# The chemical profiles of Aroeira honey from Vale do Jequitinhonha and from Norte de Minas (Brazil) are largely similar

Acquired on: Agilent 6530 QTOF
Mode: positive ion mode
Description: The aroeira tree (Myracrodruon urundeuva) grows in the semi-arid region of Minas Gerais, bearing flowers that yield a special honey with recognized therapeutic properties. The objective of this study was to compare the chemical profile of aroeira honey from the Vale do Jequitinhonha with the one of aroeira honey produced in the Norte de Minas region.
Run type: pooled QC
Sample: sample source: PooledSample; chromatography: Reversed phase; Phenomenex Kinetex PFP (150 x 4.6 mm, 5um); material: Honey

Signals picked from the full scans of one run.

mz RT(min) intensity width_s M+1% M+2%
161.065 3.19 2.6e3 8 - -
142.948 3.19 1.6e3 7 - -
235.138 3.19 1.4e3 8 - -
207.030 3.19 1.4e3 17 - -
273.184 3.19 1.2e3 8 - -
129.102 3.19 1.1e3 6 - -
291.109 3.20 1.3e3 4 - -
185.004 3.20 1.2e3 13 - -
205.058 3.20 1.1e3 3 - -
367.108 3.21 2.4e3 6 25 -
196.952 3.21 1.8e3 12 - -
305.120 3.21 1.6e3 5 - -
159.026 3.22 1.3e3 3 - -
126.970 3.22 1.2e3 6 - -
259.083 3.22 1.2e3 5 - -
287.074 3.23 2.1e3 22 - -
216.979 3.23 1.9e3 16 - -
162.076 3.23 1.8e3 3 - -
309.122 3.23 1.3e3 5 - -
166.958 3.23 1.3e3 8 - -
112.050 3.23 1.2e3 3 - -
186.112 3.23 1.8e3 4 - -
185.041 3.23 1.7e3 7 - -
417.048 3.23 1.1e3 5 - -
142.995 3.24 2.1e3 6 - -
110.011 3.24 1.6e3 4 - -
394.171 3.24 1.6e3 6 - -
140.986 3.24 1.6e3 16 - -
189.012 3.24 1.6e3 7 - -
116.994 3.24 1.1e3 14 - -
292.147 3.25 1.8e3 9 - -
311.142 3.25 1.3e3 14 - -
479.048 3.26 1.7e3 12 - -
359.098 3.26 1.7e3 4 - -
223.063 3.26 1.5e3 5 - -
122.096 3.27 3.2e3 3 - -
109.943 3.27 1.9e3 4 - -
329.171 3.27 1.8e3 9 - -
122.967 3.27 1.7e3 9 - -
255.269 3.27 1.3e3 5 - -
159.021 3.27 1.3e3 6 - -
246.132 3.28 2.0e3 3 - -
142.993 3.28 1.8e3 8 - -
279.157 3.28 1.1e3 5 - -
353.304 3.28 1.1e3 9 - -
297.241 3.29 1.6e3 3 - -
127.074 3.29 1.4e3 11 - -
128.985 3.29 1.3e3 11 - -
359.094 3.29 1.2e3 4 - -
126.987 3.29 1.2e3 11 - -
156.102 3.29 1.5e3 6 - -
290.157 3.29 1.2e3 4 - -
126.968 3.30 1.5e3 7 - -
263.071 3.30 1.4e3 6 - -
100.957 3.30 1.1e3 16 - -
290.124 3.31 2.0e3 8 - -
254.995 3.31 1.8e3 27 - -
141.006 3.31 1.7e3 7 - -
261.094 3.32 4.6e3 4 - -
274.136 3.32 1.7e3 5 - -
174.970 3.32 1.3e3 14 - -
273.109 3.32 1.1e3 5 - -
321.117 3.33 2.4e3 3 - -
141.002 3.33 1.6e3 5 - -
264.992 3.33 1.4e3 6 - -
280.104 3.33 1.3e3 2 - -
144.982 3.34 1.3e3 11 - -
172.097 3.34 2.1e3 4 - -
260.112 3.34 2.1e3 8 - -
464.371 3.34 1.9e3 3 - -
142.086 3.34 1.8e3 5 - -
184.094 3.34 1.3e3 9 - -
217.069 3.35 2.2e3 5 - -
424.181 3.37 4.1e3 3 - -
333.115 3.37 2.6e3 6 - -
451.143 3.37 2.4e3 5 - -
288.144 3.37 2.1e3 2 - -
186.113 3.37 1.9e3 4 - -
140.108 3.37 1.8e3 4 - -
319.098 3.37 1.8e3 6 - -
162.078 3.37 1.2e3 7 - -
123.045 3.37 1.2e3 6 - -
381.194 3.37 1.2e3 3 - -
271.080 3.37 1.1e3 4 - -
292.149 3.38 4.6e3 3 - -
437.126 3.38 4.5e3 3 - -
393.136 3.38 4.5e3 4 - -
182.081 3.38 3.8e3 3 - -
200.128 3.38 3.6e3 4 - -
380.191 3.38 2.6e3 4 - -
276.092 3.38 2.6e3 6 - -
344.134 3.38 2.6e3 4 - -
231.084 3.38 2.5e3 4 - -
144.066 3.38 2.2e3 4 - -
349.108 3.38 2.1e3 7 - -
154.051 3.38 1.9e3 3 - -
270.099 3.38 1.9e3 4 - -
460.148 3.38 1.9e3 2 - -
290.160 3.38 1.9e3 4 - -
436.143 3.38 1.8e3 5 - -
